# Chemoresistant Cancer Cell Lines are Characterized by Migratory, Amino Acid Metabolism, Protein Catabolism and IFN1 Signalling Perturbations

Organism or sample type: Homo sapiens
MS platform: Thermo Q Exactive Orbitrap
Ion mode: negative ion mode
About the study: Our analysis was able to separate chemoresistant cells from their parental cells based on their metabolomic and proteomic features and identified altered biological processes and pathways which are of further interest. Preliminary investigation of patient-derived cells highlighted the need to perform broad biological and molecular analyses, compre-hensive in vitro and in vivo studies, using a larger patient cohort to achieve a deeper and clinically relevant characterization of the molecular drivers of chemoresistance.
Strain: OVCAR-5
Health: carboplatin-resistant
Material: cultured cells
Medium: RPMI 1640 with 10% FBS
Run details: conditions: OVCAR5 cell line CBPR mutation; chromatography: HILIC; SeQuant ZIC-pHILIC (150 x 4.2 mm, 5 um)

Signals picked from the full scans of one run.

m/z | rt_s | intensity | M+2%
96.9353 | 33 | 5.9e6 | -
96.9353 | 44 | 5.6e6 | -
96.9353 | 54 | 5.5e6 | -
98.9336 | 59 | 2.9e6 | -
96.9353 | 76 | 5.8e6 | -
98.9336 | 83 | 3.1e6 | -
96.9353 | 93 | 5.8e6 | -
98.9335 | 95 | 2.8e6 | -
96.9353 | 105 | 5.8e6 | -
98.9335 | 105 | 3.0e6 | -
96.9353 | 109 | 5.5e6 | -
96.9353 | 121 | 5.8e6 | -
96.9353 | 136 | 5.8e6 | -
96.9353 | 139 | 5.4e6 | -
98.9335 | 146 | 3.0e6 | -
96.9353 | 158 | 5.6e6 | -
96.9353 | 165 | 5.6e6 | -
98.9336 | 174 | 2.8e6 | -
514.3245 | 178 | 3.6e6 | 5
773.5322 | 181 | 3.1e6 | 18
273.1268 | 183 | 1.0e7 | -
861.5480 | 183 | 4.2e6 | 26
473.2814 | 184 | 4.1e6 | -
786.5277 | 184 | 2.8e6 | -
132.8676 | 189 | 1.5e7 | -
134.8651 | 189 | 1.5e7 | -
136.8626 | 189 | 5.6e6 | -
717.4825 | 189 | 5.3e6 | 20
339.1990 | 189 | 4.2e6 | -
285.7990 | 189 | 3.5e6 | -
303.7648 | 189 | 3.0e6 | -
488.9673 | 190 | 3.2e6 | -
427.9703 | 190 | 3.0e6 | -
367.2845 | 191 | 4.6e6 | -
325.1837 | 192 | 6.8e6 | -
282.2518 | 192 | 3.4e6 | -
426.9669 | 193 | 3.1e7 | -
311.1682 | 193 | 8.4e6 | -
311.2952 | 193 | 5.2e6 | -
623.4547 | 193 | 4.1e6 | -
297.1521 | 193 | 3.7e6 | -
265.1474 | 194 | 2.6e8 | 4
357.3004 | 195 | 2.7e7 | -
269.2481 | 195 | 6.2e6 | -
818.5533 | 195 | 2.9e6 | -
283.2637 | 196 | 5.0e8 | 2
279.2326 | 196 | 2.9e6 | -
281.2481 | 196 | 1.8e7 | -
347.2794 | 197 | 3.9e6 | -
613.5398 | 197 | 3.7e6 | -
715.6083 | 197 | 3.5e6 | -
401.2901 | 198 | 1.1e7 | -
687.5769 | 198 | 4.4e6 | -
253.2172 | 198 | 4.3e6 | -
255.2605 | 198 | 3.7e6 | -
640.3989 | 199 | 6.9e6 | -
297.2433 | 199 | 2.7e6 | -
255.2324 | 200 | 5.9e8 | 2
374.2438 | 200 | 3.0e7 | -
329.2692 | 200 | 2.3e7 | -
373.2587 | 200 | 6.8e6 | -
390.2856 | 201 | 2.9e6 | -
241.2171 | 202 | 6.6e6 | -
227.2013 | 203 | 3.9e7 | -
277.1801 | 204 | 4.0e6 | -
255.2106 | 204 | 3.3e6 | -
219.1750 | 205 | 3.2e7 | -
436.2444 | 205 | 7.4e6 | -
277.1440 | 205 | 6.5e6 | -
228.2046 | 205 | 6.2e6 | -
293.1754 | 206 | 1.2e7 | -
192.1440 | 207 | 1.3e8 | -
385.2951 | 207 | 1.2e8 | 4
447.2169 | 208 | 1.2e7 | 45
205.1593 | 208 | 2.7e6 | -
199.1700 | 209 | 1.4e7 | -
185.1544 | 210 | 3.1e6 | -
183.1387 | 213 | 2.3e8 | 1
171.1388 | 215 | 9.8e6 | -
365.1167 | 216 | 3.4e6 | -
695.5635 | 220 | 4.0e6 | -
157.1231 | 222 | 2.4e7 | -
333.0908 | 231 | 7.5e7 | 4
192.0484 | 231 | 2.0e7 | 5
289.1012 | 231 | 5.0e6 | -
430.9887 | 232 | 3.3e6 | 82
143.1075 | 234 | 9.0e6 | -
474.6273 | 234 | 3.6e6 | -
472.6294 | 236 | 4.0e6 | -
201.1128 | 240 | 3.7e6 | -
846.5844 | 240 | 3.3e6 | -
308.1145 | 242 | 3.7e6 | -
539.4119 | 243 | 2.9e6 | -
227.7930 | 243 | 4.4e6 | -
201.1075 | 243 | 4.0e6 | -
307.1115 | 244 | 2.1e7 | -
225.7955 | 244 | 1.5e7 | -
314.7284 | 244 | 1.5e7 | -
310.7328 | 244 | 1.1e7 | -
201.2231 | 245 | 4.2e6 | -
202.1371 | 245 | 3.2e6 | -
263.0705 | 246 | 5.6e6 | -
292.0803 | 246 | 4.4e6 | -
381.0126 | 246 | 2.8e6 | -
201.1492 | 247 | 5.2e9 | 1
387.9803 | 247 | 1.0e7 | 109
316.7256 | 247 | 6.4e6 | -
559.4575 | 247 | 5.9e6 | -
531.4249 | 247 | 5.6e6 | -
567.8432 | 247 | 4.4e6 | -
403.3056 | 248 | 7.0e7 | 4
290.0819 | 248 | 1.0e7 | -
391.9755 | 248 | 6.1e6 | -
476.9122 | 248 | 6.0e6 | -
379.0138 | 248 | 3.1e6 | -
201.1296 | 249 | 3.3e7 | -
312.7305 | 249 | 1.6e7 | -
478.9099 | 249 | 1.0e7 | -
613.4484 | 249 | 6.7e6 | -
480.9082 | 249 | 6.6e6 | -
201.0737 | 249 | 4.7e6 | -
199.1340 | 249 | 2.9e6 | -
569.8420 | 249 | 2.8e6 | -
201.1127 | 250 | 2.9e7 | -
201.1909 | 250 | 7.4e6 | -
401.6626 | 250 | 5.6e6 | -
391.2845 | 251 | 4.1e6 | -
403.6608 | 253 | 5.1e6 | -
399.6650 | 253 | 2.9e6 | -
129.0918 | 253 | 3.2e6 | -
820.5684 | 255 | 2.8e6 | -
120.9009 | 258 | 6.0e6 | -
188.0749 | 259 | 3.3e6 | -
201.1806 | 265 | 4.0e6 | -
514.3239 | 267 | 7.1e6 | -
96.9353 | 273 | 3.6e6 | -
115.0762 | 274 | 8.2e6 | -
242.1865 | 274 | 4.4e6 | -
129.0555 | 275 | 8.9e7 | -
350.1173 | 275 | 8.5e6 | -
281.8500 | 275 | 3.6e6 | -
372.7806 | 275 | 3.5e6 | -
112.9854 | 276 | 3.5e7 | -
217.1441 | 276 | 1.4e7 | -
202.1081 | 276 | 1.4e7 | -
159.0660 | 276 | 1.1e7 | -
298.1893 | 276 | 4.3e6 | -
127.0398 | 276 | 3.3e6 | -
597.3857 | 276 | 3.1e6 | -
225.1605 | 277 | 2.2e7 | 6
192.0663 | 277 | 1.4e7 | -
226.5516 | 277 | 1.1e7 | -
454.1103 | 277 | 3.3e6 | -
96.9353 | 289 | 3.5e6 | -
232.7635 | 291 | 3.0e6 | -
371.2179 | 292 | 8.3e6 | -
96.9353 | 292 | 4.0e6 | -
114.9015 | 300 | 8.7e6 | -
96.9353 | 300 | 3.8e6 | -
116.9068 | 304 | 1.8e7 | -
118.9039 | 304 | 1.8e7 | -
116.8994 | 307 | 6.2e6 | -
96.9353 | 307 | 4.7e6 | -
205.8318 | 308 | 7.8e7 | -
203.8340 | 308 | 6.5e7 | -
207.8296 | 308 | 3.1e7 | -
185.8679 | 311 | 1.6e7 | -
187.8661 | 311 | 1.5e7 | -
294.7644 | 313 | 5.9e7 | -
292.7666 | 313 | 3.4e7 | -
96.9353 | 313 | 4.9e6 | -
298.7602 | 313 | 9.8e6 | -
209.8273 | 319 | 4.1e6 | -
189.8643 | 325 | 3.3e6 | -
296.7623 | 333 | 3.6e7 | -
307.1116 | 340 | 3.0e6 | -
96.9353 | 350 | 4.3e6 | -
96.9353 | 353 | 4.5e6 | -
383.6969 | 355 | 2.1e7 | -
385.6949 | 355 | 1.7e7 | 41
381.6990 | 355 | 1.0e7 | -
474.6275 | 355 | 6.8e6 | -
96.9353 | 358 | 4.7e6 | -
476.6255 | 365 | 3.7e6 | -
199.8837 | 377 | 3.2e6 | -
472.6295 | 378 | 6.7e6 | -
304.8299 | 380 | 2.8e6 | -
215.8973 | 386 | 4.2e6 | -
290.8144 | 386 | 3.8e6 | -
201.8818 | 387 | 2.9e6 | -
288.8162 | 388 | 2.8e6 | -
213.8992 | 391 | 4.6e6 | -
217.8496 | 392 | 5.6e6 | -
219.8475 | 397 | 6.4e6 | -
221.8453 | 405 | 2.7e6 | -
306.7821 | 406 | 3.7e6 | -
397.7122 | 406 | 3.0e6 | -
308.7802 | 407 | 6.2e6 | 59
105.9356 | 411 | 4.9e6 | -
401.6630 | 411 | 4.2e6 | 96
513.3282 | 419 | 2.4e7 | 12
451.3279 | 419 | 2.3e7 | 5
739.4961 | 419 | 1.7e7 | 12
105.9355 | 419 | 5.0e6 | -
227.2012 | 419 | 2.9e6 | -
677.4948 | 420 | 1.0e7 | 12
225.1605 | 421 | 5.8e7 | 6
162.9026 | 422 | 5.0e6 | -
159.0660 | 422 | 4.4e6 | -
164.8995 | 422 | 3.5e6 | -
353.0481 | 423 | 3.3e8 | 4
192.0663 | 423 | 6.3e7 | -
296.0817 | 423 | 3.0e7 | 5
115.0398 | 423 | 2.8e7 | -
371.0587 | 423 | 2.0e7 | -
176.0206 | 423 | 8.9e6 | -
217.1441 | 423 | 8.2e6 | -
350.1174 | 423 | 7.8e6 | -
805.3838 | 423 | 6.2e6 | 17
150.9890 | 423 | 6.1e6 | -
128.0173 | 423 | 5.0e6 | -
158.0820 | 423 | 4.6e6 | -
202.1082 | 423 | 4.1e6 | -
126.0017 | 423 | 3.4e6 | -
131.0711 | 423 | 3.4e6 | -
157.0503 | 423 | 3.0e6 | -
135.0445 | 423 | 3.0e6 | -
1031.5514 | 423 | 2.9e6 | -
178.0506 | 424 | 8.4e7 | -
134.0469 | 424 | 6.2e7 | -
121.0293 | 424 | 5.3e7 | -
172.0612 | 424 | 3.5e7 | -
190.0540 | 424 | 3.0e7 | -
182.0125 | 424 | 2.5e7 | -
133.0868 | 424 | 1.6e7 | -
176.0383 | 424 | 1.4e7 | -
146.0278 | 424 | 1.2e7 | 5
117.0555 | 424 | 1.2e7 | -
226.5516 | 424 | 1.1e7 | -
121.0404 | 424 | 1.0e7 | -
204.9808 | 424 | 9.8e6 | -
212.8342 | 424 | 7.5e6 | -
194.8681 | 424 | 5.8e6 | 99
303.7647 | 424 | 4.6e6 | -
160.0436 | 424 | 3.9e6 | -
216.8299 | 424 | 3.5e6 | -
285.7989 | 424 | 3.4e6 | -
305.7627 | 424 | 2.9e6 | -
301.7669 | 424 | 2.8e6 | -
203.8687 | 424 | 2.7e6 | -
634.3478 | 426 | 3.8e6 | -
96.9353 | 440 | 2.7e6 | -
96.9353 | 444 | 3.0e6 | -
96.9353 | 452 | 3.4e6 | -
168.0663 | 462 | 4.3e6 | -
613.3878 | 467 | 3.4e6 | -
96.9353 | 469 | 3.2e6 | -
298.7603 | 470 | 9.4e6 | -
96.9353 | 481 | 2.8e6 | -
189.8643 | 491 | 3.5e6 | -
96.9354 | 496 | 2.9e6 | -
178.0506 | 506 | 2.0e7 | 1
218.1030 | 514 | 2.9e7 | 30
87.0085 | 515 | 5.0e6 | -
132.0122 | 515 | 4.4e6 | 5
570.2115 | 516 | 2.8e6 | 27
351.1013 | 518 | 2.8e7 | 5
229.1336 | 518 | 8.7e6 | -
703.2098 | 518 | 5.9e6 | 19
274.8006 | 518 | 4.7e6 | -
278.7968 | 518 | 2.9e6 | -
307.1116 | 519 | 8.7e7 | 4
228.1264 | 519 | 4.0e7 | -
87.0085 | 520 | 6.7e6 | -
276.7986 | 522 | 6.1e6 | -
96.9354 | 529 | 2.9e6 | -
130.0507 | 540 | 3.0e6 | -
203.8340 | 541 | 6.6e7 | -
294.7644 | 541 | 5.6e7 | -
296.7624 | 541 | 3.5e7 | -
207.8297 | 541 | 3.2e7 | -
185.8680 | 541 | 1.7e7 | -
187.8661 | 541 | 1.5e7 | -
96.9353 | 541 | 3.6e6 | -
292.7666 | 542 | 3.4e7 | -
96.9353 | 545 | 3.5e6 | -
205.8319 | 548 | 7.9e7 | -
209.8274 | 548 | 4.3e6 | -
371.2180 | 557 | 3.3e6 | 3
166.0176 | 557 | 4.7e6 | -
112.0514 | 559 | 3.4e6 | -
89.0242 | 562 | 1.8e7 | -
181.0503 | 563 | 4.0e6 | -
96.9353 | 569 | 3.5e6 | -
89.0242 | 577 | 1.1e8 | -
514.3241 | 577 | 5.7e6 | 6
160.0612 | 577 | 3.3e6 | -
164.0714 | 578 | 1.7e7 | -
318.9990 | 591 | 8.5e6 | 48
225.9334 | 591 | 6.4e6 | 81
90.0275 | 593 | 1.2e7 | -
90.0275 | 597 | 1.5e7 | -
188.0448 | 598 | 5.2e6 | -
89.0242 | 603 | 5.1e8 | 1
179.0558 | 604 | 9.8e6 | -
187.0416 | 605 | 6.5e7 | -
228.8369 | 605 | 2.1e7 | -
186.0452 | 605 | 1.7e7 | -
232.8318 | 605 | 8.6e6 | -
329.9100 | 605 | 4.8e6 | -
177.9567 | 605 | 4.4e6 | -
230.8343 | 606 | 2.3e7 | -
277.8529 | 606 | 4.5e6 | -
331.9084 | 606 | 4.1e6 | -
89.0288 | 606 | 2.8e6 | -
90.0275 | 606 | 2.1e7 | -
89.0185 | 606 | 4.3e6 | -
275.8550 | 606 | 3.6e6 | -
328.7328 | 606 | 3.2e6 | -
89.0195 | 607 | 3.6e6 | -
182.8497 | 609 | 6.6e6 | -
180.8523 | 611 | 6.5e6 | -
91.0398 | 613 | 3.2e6 | -
211.9964 | 614 | 3.8e6 | -
137.1041 | 615 | 4.9e6 | -
130.0870 | 616 | 6.2e7 | -
273.9181 | 616 | 5.1e6 | 73
537.2868 | 616 | 3.1e6 | -
535.2891 | 616 | 8.6e6 | -
407.7944 | 621 | 4.2e6 | -
314.8659 | 622 | 1.1e7 | -
128.0177 | 622 | 6.2e6 | -
580.3706 | 622 | 2.9e6 | -
128.0427 | 623 | 9.1e6 | -
128.0218 | 623 | 6.4e6 | -
128.0449 | 624 | 1.1e7 | -
128.0536 | 624 | 6.0e6 | -
129.0325 | 625 | 5.2e6 | -
229.9284 | 625 | 4.1e6 | -
128.0350 | 626 | 1.5e9 | 1
225.9334 | 626 | 3.0e7 | 76
316.8637 | 626 | 1.4e7 | 39
405.7962 | 626 | 6.9e6 | -
403.7981 | 626 | 4.4e6 | -
339.1222 | 626 | 2.8e6 | -
257.0775 | 626 | 9.0e7 | 2
318.9990 | 626 | 4.4e7 | 45
279.0592 | 628 | 7.4e6 | -
325.8292 | 629 | 3.2e6 | -
128.0504 | 630 | 7.0e6 | -
128.0217 | 630 | 5.8e6 | -
89.0242 | 645 | 2.6e7 | -
451.3279 | 646 | 4.1e6 | -
130.0871 | 646 | 7.2e7 | -
225.1605 | 646 | 4.9e6 | -
513.3283 | 646 | 3.6e6 | -
89.0242 | 650 | 2.4e7 | -
230.7658 | 651 | 4.1e6 | -
146.0456 | 655 | 3.7e7 | 1
243.9439 | 655 | 4.3e6 | -
89.0242 | 657 | 2.4e7 | -
245.9417 | 658 | 3.5e6 | -
89.0242 | 666 | 2.1e7 | -
148.0435 | 668 | 1.0e7 | -
89.0242 | 672 | 2.0e7 | -
216.1131 | 679 | 2.9e6 | -
203.0823 | 681 | 4.5e6 | -
166.0540 | 689 | 5.8e6 | -
89.0242 | 693 | 1.8e7 | -
145.0694 | 693 | 3.5e6 | -
141.9204 | 693 | 3.1e6 | -
188.9035 | 694 | 1.0e7 | -
269.9677 | 694 | 7.2e6 | -
271.9658 | 694 | 3.9e6 | -
186.9054 | 695 | 2.3e7 | -
286.8017 | 695 | 7.8e6 | -
261.7801 | 695 | 4.5e6 | -
288.7994 | 695 | 2.7e6 | -
284.8038 | 696 | 5.9e6 | -
259.7824 | 698 | 7.4e6 | -
161.8842 | 698 | 7.1e6 | -
251.8895 | 698 | 4.5e6 | 66
249.8927 | 699 | 7.5e6 | -
257.7848 | 699 | 5.1e6 | -
159.8864 | 701 | 1.1e7 | -
89.0242 | 705 | 1.6e7 | -
514.3236 | 707 | 5.8e6 | -
145.0727 | 707 | 4.9e6 | -
101.0604 | 708 | 1.1e7 | -
147.0543 | 708 | 1.0e7 | -
331.8811 | 708 | 4.3e6 | -
422.8116 | 708 | 2.9e6 | -
145.0659 | 709 | 6.3e6 | -
333.8790 | 709 | 5.4e6 | -
145.0503 | 712 | 1.2e9 | -
353.0296 | 713 | 6.1e6 | -
242.9486 | 714 | 1.3e7 | -
145.0383 | 714 | 8.1e6 | -
145.0699 | 714 | 5.7e6 | -
145.0309 | 715 | 6.3e6 | -
